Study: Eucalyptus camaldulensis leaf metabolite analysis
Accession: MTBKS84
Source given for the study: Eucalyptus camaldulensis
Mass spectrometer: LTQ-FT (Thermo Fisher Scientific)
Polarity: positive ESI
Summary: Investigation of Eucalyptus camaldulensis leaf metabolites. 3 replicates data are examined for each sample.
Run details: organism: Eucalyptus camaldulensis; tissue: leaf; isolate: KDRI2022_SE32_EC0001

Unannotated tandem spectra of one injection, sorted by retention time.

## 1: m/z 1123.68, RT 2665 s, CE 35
mz	intensity
1105.63	25
1095.63	3
1066.75	3
1065.65	100
1037.65	4
994.57	7
863.43	3

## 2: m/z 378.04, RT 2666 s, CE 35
mz	intensity
309.95	100

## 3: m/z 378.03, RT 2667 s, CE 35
mz	intensity
309.99	100

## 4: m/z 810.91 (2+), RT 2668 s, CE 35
mz	intensity
1222.62	4
1221.59	7
1165.54	9
1164.54	19
1066.49	4
1065.53	8
994.42	4
801.66	4
794.05	3
793.18	8
788.97	2
788.13	19
737.42	9
736.59	100
727.71	4
722.67	15
680.92	5
680.02	52
671.19	2
666.48	9
665.80	8
308.25	3

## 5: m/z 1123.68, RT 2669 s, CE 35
mz	intensity
1105.66	23
1095.61	4
1066.64	3
1065.61	100
1037.63	4
994.59	7
863.56	2

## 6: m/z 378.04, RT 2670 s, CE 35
mz	intensity
309.98	100

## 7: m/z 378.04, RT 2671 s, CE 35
mz	intensity
309.97	100

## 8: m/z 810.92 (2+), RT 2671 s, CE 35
mz	intensity
1222.63	7
1221.58	12
1165.61	13
1164.53	29
1066.51	6
1065.48	13
994.48	7
801.63	5
794.12	4
793.25	13
789.05	3
788.14	32
780.32	3
737.02	74
736.38	100
728.42	3
727.69	11
722.63	21
680.91	9
680.06	85
666.09	27
308.22	5

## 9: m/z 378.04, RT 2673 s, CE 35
mz	intensity
309.96	100

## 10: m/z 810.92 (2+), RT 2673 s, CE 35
mz	intensity
1222.56	4
1221.53	7
1165.58	9
1164.55	18
1066.51	4
1065.53	9
995.41	2
994.47	4
794.00	3
793.16	8
789.03	2
788.11	16
737.44	9
736.58	100
727.64	4
723.02	6
722.37	8
680.46	27
679.83	28
666.53	6
665.86	8
308.18	3

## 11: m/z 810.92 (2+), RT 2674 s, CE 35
mz	intensity
1222.61	4
1221.62	7
1165.56	9
1164.55	18
1066.46	4
1065.49	8
994.50	4
801.72	3
793.92	3
793.20	7
788.14	18
737.44	6
736.60	100
727.70	4
722.68	15
680.48	25
679.87	34
666.08	13
439.10	2
308.21	2

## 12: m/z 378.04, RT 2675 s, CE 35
mz	intensity
309.97	100

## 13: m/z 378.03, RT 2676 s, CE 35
mz	intensity
309.97	100

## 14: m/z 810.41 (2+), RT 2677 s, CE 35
mz	intensity
1222.55	4
1221.55	7
1165.54	9
1164.55	16
1066.51	4
1065.46	7
994.49	4
801.79	3
794.00	4
793.23	7
788.54	9
787.90	10
737.56	5
736.59	100
727.70	4
723.09	6
722.44	9
680.50	22
679.84	32
666.11	15
308.20	2

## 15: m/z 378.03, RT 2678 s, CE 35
mz	intensity
309.96	100

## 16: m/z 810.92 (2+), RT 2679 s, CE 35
mz	intensity
1222.59	4
1221.54	8
1165.57	11
1164.51	17
1066.52	4
1065.50	8
994.44	5
801.67	4
793.58	8
792.78	3
788.96	2
788.08	18
737.46	7
736.59	100
728.13	4
727.37	3
722.66	16
680.49	26
679.88	32
666.49	6
665.87	10
308.28	3

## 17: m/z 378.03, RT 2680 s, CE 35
mz	intensity
309.94	100

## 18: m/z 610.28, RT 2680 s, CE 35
mz	intensity
592.25	4
591.30	2
578.25	13
577.28	19
449.23	41
448.21	100
437.18	5
436.12	15
434.20	3
404.16	2
398.25	41
397.23	92
369.28	4
368.24	11
366.22	6
365.22	11
336.17	2
236.13	7
224.21	2
196.20	2
195.17	14
174.12	2

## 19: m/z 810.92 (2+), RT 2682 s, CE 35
mz	intensity
1222.60	5
1221.56	7
1165.60	10
1164.51	17
1066.50	4
1065.46	7
995.49	2
994.47	4
801.71	3
793.62	8
792.89	4
788.97	2
788.14	18
737.46	6
736.59	100
727.80	6
722.63	14
680.48	22
679.86	34
666.13	14
456.22	2
308.13	2

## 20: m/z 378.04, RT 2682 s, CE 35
mz	intensity
309.96	100

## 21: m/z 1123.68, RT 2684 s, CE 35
mz	intensity
1105.66	25
1095.66	3
1066.62	3
1065.58	100
1037.63	4
994.60	8
863.51	3

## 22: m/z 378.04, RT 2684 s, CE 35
mz	intensity
309.95	100

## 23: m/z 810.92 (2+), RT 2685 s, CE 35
mz	intensity
1222.55	7
1221.54	14
1165.57	14
1164.53	27
1066.47	6
1065.46	11
995.50	3
994.49	6
801.74	8
793.64	14
792.79	4
789.01	5
788.14	25
737.04	71
736.36	100
727.71	8
722.61	25
680.47	42
679.82	47
671.48	4
666.05	20
308.29	3

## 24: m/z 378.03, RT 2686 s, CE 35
mz	intensity
309.98	100

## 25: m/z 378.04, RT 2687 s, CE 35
mz	intensity
309.97	100

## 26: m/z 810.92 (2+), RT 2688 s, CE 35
mz	intensity
1222.60	4
1221.59	8
1165.52	8
1164.53	17
1066.45	4
1065.43	7
994.38	4
801.70	4
794.09	2
793.18	7
788.50	9
787.87	10
737.47	9
736.59	100
727.67	5
722.60	14
680.49	24
679.86	37
666.12	12
308.27	3

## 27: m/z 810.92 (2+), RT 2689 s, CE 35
mz	intensity
1222.60	4
1221.59	7
1165.53	10
1164.50	18
1066.51	4
1065.47	7
994.44	4
802.10	2
801.41	2
793.57	8
792.80	3
788.11	17
737.39	7
736.57	100
727.67	6
723.11	7
722.41	8
680.50	23
679.86	35
666.08	14

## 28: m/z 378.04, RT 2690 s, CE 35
mz	intensity
309.98	100

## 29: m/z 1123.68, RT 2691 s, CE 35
mz	intensity
1105.66	25
1095.69	4
1066.68	3
1065.63	100
1037.62	4
994.59	8
863.48	2

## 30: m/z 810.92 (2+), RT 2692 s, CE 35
mz	intensity
1222.55	5
1221.56	11
1165.56	19
1164.48	24
1066.49	8
1065.47	13
994.46	6
801.65	8
794.17	5
793.24	14
789.04	6
788.08	27
737.03	73
736.40	100
728.37	4
727.60	7
722.64	22
680.48	46
679.84	51
671.21	4
666.08	21
308.24	4

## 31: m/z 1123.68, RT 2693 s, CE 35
mz	intensity
1105.64	25
1095.67	4
1066.70	3
1065.61	100
1037.65	5
994.60	8
863.52	2

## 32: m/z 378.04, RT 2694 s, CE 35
mz	intensity
309.98	100

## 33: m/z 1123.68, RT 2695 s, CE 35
mz	intensity
1105.67	25
1095.64	3
1066.65	3
1065.63	100
1037.62	4
994.59	8
863.44	2

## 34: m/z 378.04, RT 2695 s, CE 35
mz	intensity
309.97	100

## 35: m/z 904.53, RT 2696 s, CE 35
mz	intensity
886.66	43
885.86	66
872.48	15
868.42	33
861.49	39
858.41	14
854.36	24
850.63	16
837.61	22
831.80	21
829.54	17
792.19	16
743.53	17
742.26	18
654.11	100
643.68	16
545.48	49
544.31	14
527.57	56
492.53	15
488.32	15
377.62	21

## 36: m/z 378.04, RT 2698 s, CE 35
mz	intensity
309.98	100

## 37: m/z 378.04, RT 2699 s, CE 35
mz	intensity
310.00	100

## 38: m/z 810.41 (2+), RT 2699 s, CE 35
mz	intensity
1222.56	4
1221.54	7
1165.57	9
1164.53	17
1066.52	4
1065.47	8
994.44	4
802.07	2
801.45	2
793.56	9
792.84	3
789.04	2
788.14	21
737.46	8
736.61	100
727.69	5
722.74	15
681.04	5
680.08	51
666.10	16
538.29	2
308.19	2

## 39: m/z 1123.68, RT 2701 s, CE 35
mz	intensity
1105.64	22
1095.61	3
1066.70	3
1065.61	100
1037.63	4
994.60	7
863.45	2

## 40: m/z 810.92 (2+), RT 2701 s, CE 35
mz	intensity
1222.58	4
1221.57	7
1165.56	9
1164.55	17
1066.51	4
1065.44	7
995.54	2
994.44	4
801.67	4
794.11	3
793.23	9
788.09	17
737.46	7
736.58	100
727.85	6
722.72	15
680.97	5
680.05	52
666.07	15
308.29	3

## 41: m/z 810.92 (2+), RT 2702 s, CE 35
mz	intensity
1222.58	4
1221.54	8
1165.54	8
1164.53	18
1066.49	4
1065.50	8
994.40	4
801.76	3
794.13	3
793.31	8
788.54	8
787.88	11
737.46	6
736.55	100
727.75	5
723.03	7
722.42	8
680.49	21
679.86	34
666.08	13
308.20	2

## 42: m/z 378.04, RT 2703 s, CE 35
mz	intensity
309.97	100

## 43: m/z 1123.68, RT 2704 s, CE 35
mz	intensity
1105.64	26
1095.62	3
1066.50	4
1065.60	100
1037.61	4
994.62	7
863.41	3

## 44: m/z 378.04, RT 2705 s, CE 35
mz	intensity
309.96	100

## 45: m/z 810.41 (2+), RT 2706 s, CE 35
mz	intensity
1222.64	5
1221.55	7
1166.68	2
1165.56	10
1164.54	17
1066.56	3
1065.46	8
995.47	2
994.45	4
801.66	3
793.59	8
792.79	3
788.22	19
737.46	9
736.60	100
728.28	4
727.53	3
722.62	13
680.47	28
679.83	31
666.07	14
308.19	3

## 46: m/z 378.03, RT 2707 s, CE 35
mz	intensity
310.02	100

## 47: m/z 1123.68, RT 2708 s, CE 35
mz	intensity
1105.63	24
1095.65	4
1066.69	3
1065.62	100
1037.61	4
994.59	7
863.43	2

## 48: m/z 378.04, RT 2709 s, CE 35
mz	intensity
310.00	100

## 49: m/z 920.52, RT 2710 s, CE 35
mz	intensity
902.55	24
901.74	78
892.30	23
884.91	31
862.49	28
861.51	13
844.36	15
723.33	22
705.52	22
689.45	16
670.44	53
659.44	26
561.41	100
545.50	20
543.39	14
534.64	15
527.51	15
508.17	16
489.47	16
461.29	16
425.31	30
335.34	15

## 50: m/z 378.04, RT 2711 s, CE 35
mz	intensity
309.94	100

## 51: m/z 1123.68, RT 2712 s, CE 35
mz	intensity
1105.67	24
1095.63	3
1066.61	3
1065.62	100
1037.64	4
994.58	8
863.40	3

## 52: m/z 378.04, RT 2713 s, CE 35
mz	intensity
309.94	100

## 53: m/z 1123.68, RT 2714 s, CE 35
mz	intensity
1105.65	25
1095.70	4
1066.64	4
1065.65	100
1037.67	4
994.58	8
863.44	2

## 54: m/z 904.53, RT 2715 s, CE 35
mz	intensity
886.35	22
885.18	16
867.41	9
859.69	9
832.90	10
819.52	8
800.14	8
784.67	14
757.90	13
755.94	8
724.25	7
707.31	12
689.32	13
654.19	100
653.24	65
643.73	11
627.80	8
545.40	89
527.49	35
491.15	8
481.20	8
403.36	9

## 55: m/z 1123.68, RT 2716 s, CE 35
mz	intensity
1105.63	26
1095.65	4
1066.62	4
1065.61	100
1037.65	4
994.55	7
863.52	2

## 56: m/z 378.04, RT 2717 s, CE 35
mz	intensity
309.97	100

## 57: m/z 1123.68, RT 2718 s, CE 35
mz	intensity
1105.63	25
1095.63	4
1066.63	3
1065.58	100
1037.61	4
994.59	8
863.39	3

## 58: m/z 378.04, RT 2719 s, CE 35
mz	intensity
309.98	100

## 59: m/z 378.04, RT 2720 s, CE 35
mz	intensity
309.99	100

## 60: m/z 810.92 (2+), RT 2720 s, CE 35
mz	intensity
1222.57	6
1221.60	7
1165.57	10
1164.55	19
1066.57	4
1065.49	8
994.47	4
801.70	3
794.08	3
793.25	10
788.53	11
787.91	11
737.45	7
736.60	100
727.70	5
722.62	14
681.03	4
680.10	49
666.12	14
308.24	3

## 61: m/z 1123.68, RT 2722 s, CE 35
mz	intensity
1105.69	25
1095.60	3
1066.71	3
1065.61	100
1037.64	4
994.58	8
863.42	2

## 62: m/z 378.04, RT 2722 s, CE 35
mz	intensity
310.00	100

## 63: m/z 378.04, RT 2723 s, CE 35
mz	intensity
309.98	100
